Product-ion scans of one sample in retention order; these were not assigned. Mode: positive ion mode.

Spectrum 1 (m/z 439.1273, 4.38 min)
strong (>30%): 313.1040 194.9789 382.9904
medium (5-30%): 283.0986
weak (<5%): 179.0447 165.0496

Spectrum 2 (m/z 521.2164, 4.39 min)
strong (>30%): 503.2921 504.2355 465.1686 485.3215
medium (5-30%): 453.1869 461.1314 489.2024 451.8639 237.2943 413.2318 340.3424 517.1842 218.9438 292.8400 462.2894 436.7630 409.8321 407.2679 337.3311 512.7720 424.3925 448.2566 480.3097 429.3811 409.1655 371.1543 408.5020 471.3085 186.1160 384.1617 276.2521 423.5013
weak (<5%): 394.2976 463.1720 399.0768 479.4173

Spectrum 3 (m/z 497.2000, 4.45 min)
strong (>30%): 441.1330 440.1313 497.1961 195.0415 370.1854 371.1879 196.0449
medium (5-30%): 197.0460 314.1231 181.0258 315.1254 369.1821 439.1275 313.1194 284.1125 127.0152 165.0309 182.0294 179.0466 384.0688 283.1090 385.0713 245.0936 183.0302 209.0572
weak (<5%): 285.1143 246.0965 180.0497 227.0465 166.0337 210.0602 189.0305 247.0986 228.0494

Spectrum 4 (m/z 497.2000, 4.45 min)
strong (>30%): 440.2122 441.1056
medium (5-30%): 439.2487 370.2070 371.2010
weak (<5%): 195.0656 369.2209

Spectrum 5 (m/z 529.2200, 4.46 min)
strong (>30%): 403.2142 127.0152 227.0677 229.0722 228.0710 245.0934
medium (5-30%): 246.0966 401.2078 247.0988 402.2114 189.0306 129.0195 241.0622 197.0572 243.0673 242.0656 128.0186 179.0466 190.0346 198.0602 199.0621 191.0357
weak (<5%): 101.0593 529.2209 181.0511 180.0501 347.1510 303.1638

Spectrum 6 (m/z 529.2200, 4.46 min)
strong (>30%): 403.1873 402.2386 227.0602 401.2716
medium (5-30%): 228.0188 229.0299 126.9806 473.0901
weak (<5%): 472.1149 373.1545 372.1667 197.0333

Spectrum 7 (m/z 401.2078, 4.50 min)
strong (>30%): 245.0960
medium (5-30%): 188.9878 301.1567 240.9790
weak (<5%): 345.0416

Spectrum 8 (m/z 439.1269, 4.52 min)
strong (>30%): 195.0073 313.0753 383.0168
medium (5-30%): 283.0760
weak (<5%): 165.1178 178.9836 259.1799 327.1898

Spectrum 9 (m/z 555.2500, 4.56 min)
strong (>30%): 496.2274 497.2199 495.2073
medium (5-30%): 429.2035 255.0050 537.1368 527.2430
weak (<5%): 498.1151

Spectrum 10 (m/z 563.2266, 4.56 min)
strong (>30%): 495.1906 439.1280 195.0417
medium (5-30%): 369.1826 313.1196
weak (<5%): 283.1096 245.0935 165.0310 383.0640 181.0255

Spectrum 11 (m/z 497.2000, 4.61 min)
strong (>30%): 441.1335 195.0417 440.1315 497.1965 196.0451 370.1856 371.1883 197.0461
medium (5-30%): 314.1234 181.0260 315.1253 439.1282 369.1821 313.1195 165.0309 127.0154 284.1128 179.0466 182.0295 246.0971 283.1093 245.0936 384.0698
weak (<5%): 285.1142 385.0706 183.0302 166.0346 209.0569 189.0314 247.0988 112.9997 180.0507 167.0358 210.0608 228.0497

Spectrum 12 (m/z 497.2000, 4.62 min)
strong (>30%): 441.0688 440.1795
medium (5-30%): 439.1944 370.1585
weak (<5%): 371.2255 195.0298 196.0109

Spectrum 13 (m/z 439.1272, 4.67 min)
strong (>30%): 195.0454 383.0526
medium (5-30%): 313.1461 439.1288
weak (<5%): 165.0554 259.0973

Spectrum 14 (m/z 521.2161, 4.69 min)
strong (>30%): 503.2569 477.3351 504.2952 303.1492 463.0548 485.1555
medium (5-30%): 512.7028 475.3463 483.0570 237.0707 453.1555 298.9348 486.3423 163.0896 238.2799 461.3887 159.0815 343.3083 173.1206 439.3456 395.3376 127.1164 504.9357 464.4100 499.4296 423.8285 447.1483 452.2437 422.9146 477.9841 371.0237 412.3107 460.1492 409.2806
weak (<5%): 390.9657 487.4838

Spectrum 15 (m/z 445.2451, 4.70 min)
strong (>30%): 429.0669
medium (5-30%): 389.1956 319.2172 436.7028 387.1883 413.3185 385.1313 427.9722 427.0390 397.1833 386.1412 333.2637 213.2731 292.2752 307.0229 402.2830 303.1086 249.2839 403.3086
weak (<5%): 301.3208 392.1157 432.3046 409.9474 358.2899 383.7139 237.9847 404.1158 408.3946 357.2622 219.2472 400.3675 284.9062 374.8215 355.3152 391.3681 216.2063

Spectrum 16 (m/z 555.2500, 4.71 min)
strong (>30%): 492.8585 497.1499 496.1546 499.1331
medium (5-30%): 495.1977 498.0674 429.1802 254.0456 493.8052 254.9459 510.1895 253.1132 525.1613 537.2050 547.1292 487.0490 519.1309 536.4341
weak (<5%): 406.1938 339.1119 543.5680 501.2031 525.8962 538.3010 527.1926 487.6780 521.3502 509.3442 472.1703 357.1250 337.8897 384.3130 371.2238 484.3329

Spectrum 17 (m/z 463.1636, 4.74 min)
strong (>30%): 407.0650 274.9591
medium (5-30%): 351.0148 253.0374 245.1251 189.0344
weak (<5%): 313.2115 197.2092 408.1332

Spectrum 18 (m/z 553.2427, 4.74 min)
strong (>30%): 497.1055 495.2320 253.0052
medium (5-30%): 427.1587
weak (<5%): 544.4163 528.4366 496.0627

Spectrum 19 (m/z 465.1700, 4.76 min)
strong (>30%): 465.1697 275.0079 276.0113
medium (5-30%): 408.1054 148.1202 147.1169 352.0424 277.0124 246.0969 245.0937
weak (<5%): 351.0394 189.0310 163.0153 407.1016

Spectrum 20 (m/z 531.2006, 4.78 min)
strong (>30%): 471.0464 513.2072 522.5840 473.2717 441.2823
medium (5-30%): 472.1714 414.9167 495.1756 514.3665 373.1945 521.5181 487.4992 463.1542 398.7566 501.0175 499.3492 468.8766 231.1404 485.3377 449.2900 455.3471 475.1932 503.1730 345.0591 484.4111 474.3555 459.1263 456.3705 459.7385 426.4080 493.1658 274.1766 387.9507 464.4126 319.3087 239.0638

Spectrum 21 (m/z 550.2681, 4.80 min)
strong (>30%): 532.1066 533.2344 490.2251 541.4883 514.2831 492.1035
medium (5-30%): 518.4097 490.9387 488.4418 494.3521 489.4171 463.3217 506.2819 487.2588 515.2009 237.2757 464.2097 221.1576 509.1306 219.1968 517.2782 469.2791 333.2546 511.9967 506.9636 544.4518 542.5109 467.1865 150.0531 470.1876 530.1902 249.2632 497.2081 421.9926 265.2333 392.3581

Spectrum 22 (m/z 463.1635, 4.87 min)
strong (>30%): 407.0988
medium (5-30%): 275.0633 351.0370 179.1036
weak (<5%): 189.1098 253.0480 245.1642 453.4095 454.7520 407.9934

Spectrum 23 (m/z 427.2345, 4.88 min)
strong (>30%): 315.2003 410.3297 409.3469 185.0993 269.2881 203.1294 367.1966
medium (5-30%): 334.1700 287.1963 341.8857 419.0499 297.2792 408.6827 383.0919 345.0040 392.4167 125.1624 386.1273 334.8185 151.1511 391.3272 249.0847 369.0996 313.3699 369.7693 215.1400 227.1839 394.2556 321.1149 141.1698
weak (<5%): 267.2602 238.9422 399.4185 385.3577 395.2014 368.2542

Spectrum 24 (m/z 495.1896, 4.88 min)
strong (>30%): 195.0417 439.1282 495.1904
medium (5-30%): 369.1842 313.1198 165.0311 245.0938 181.0260 211.0730 127.0154
weak (<5%): 383.0654 189.0311 283.1091 193.0626 229.0987 179.0467 194.0659 112.9997 209.0573

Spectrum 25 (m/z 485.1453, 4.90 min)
strong (>30%): 476.8747
medium (5-30%): 425.0846 467.3574 426.0766 427.3256 468.2953
weak (<5%): 419.3131 444.1599 428.9513 449.0279 424.1335 357.1950 442.4761 409.3145 441.2325 440.3249

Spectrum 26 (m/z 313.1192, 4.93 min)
strong (>30%): 257.0369 83.0459
medium (5-30%): 174.9892 295.1686 227.0108
weak (<5%): 253.0844 271.0530 239.2021 294.2163 281.2867 283.0879 243.1009 251.2672

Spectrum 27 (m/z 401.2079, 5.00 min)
strong (>30%): 245.0257
medium (5-30%): 189.0104 345.1779 241.0501
weak (<5%): 301.1578

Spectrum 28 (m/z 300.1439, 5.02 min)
strong (>30%): 282.1278 283.1805 244.0907 90.0952 241.2022
medium (5-30%): 272.2426 268.2510 254.2120 258.3081 215.1348 257.3255 245.2354 210.1314 259.2103 239.2774 265.1825 211.2263 188.0280 240.1986 200.0013 191.2159 190.1882 207.1431 264.2009 177.0976 93.1077 81.0003 206.1159 82.0164
weak (<5%): 202.9893 261.9939 225.2445 198.0562 229.2126 199.0444 226.2023

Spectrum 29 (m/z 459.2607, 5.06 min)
strong (>30%): 441.2592 403.0921 450.2286 399.1028 442.2453 301.0988 415.2493 401.1440 361.1101
medium (5-30%): 450.8573 387.3090 427.1929 423.2727 353.1722 437.1380 440.2454 357.2255 414.2692 421.1706 396.1567 424.3001 374.6720 265.2012 431.4626 429.0706 309.3200 451.4841 359.1214 417.1126 369.2665 229.1085 416.4755 343.2730 391.4459 179.0217 336.2132

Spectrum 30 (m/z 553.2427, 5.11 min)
strong (>30%): 495.1203 553.2363
medium (5-30%): 493.1118 544.1050 534.8889 535.6581 536.3333 511.1671
weak (<5%): 467.9013 496.0089 506.9688 469.0281 497.1703 544.8904 517.0499 509.0852 528.0068 502.0441 434.2010 512.0400 524.7375 427.4322 311.2433 471.1827

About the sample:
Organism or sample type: Homo sapiens
Acquired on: LTQ Velos ETD
Sample: clinical group: reference population, no known metabolic disease; method: LC-MS/MS lipidomics, positive mode; material: cerebrospinal fluid
Project: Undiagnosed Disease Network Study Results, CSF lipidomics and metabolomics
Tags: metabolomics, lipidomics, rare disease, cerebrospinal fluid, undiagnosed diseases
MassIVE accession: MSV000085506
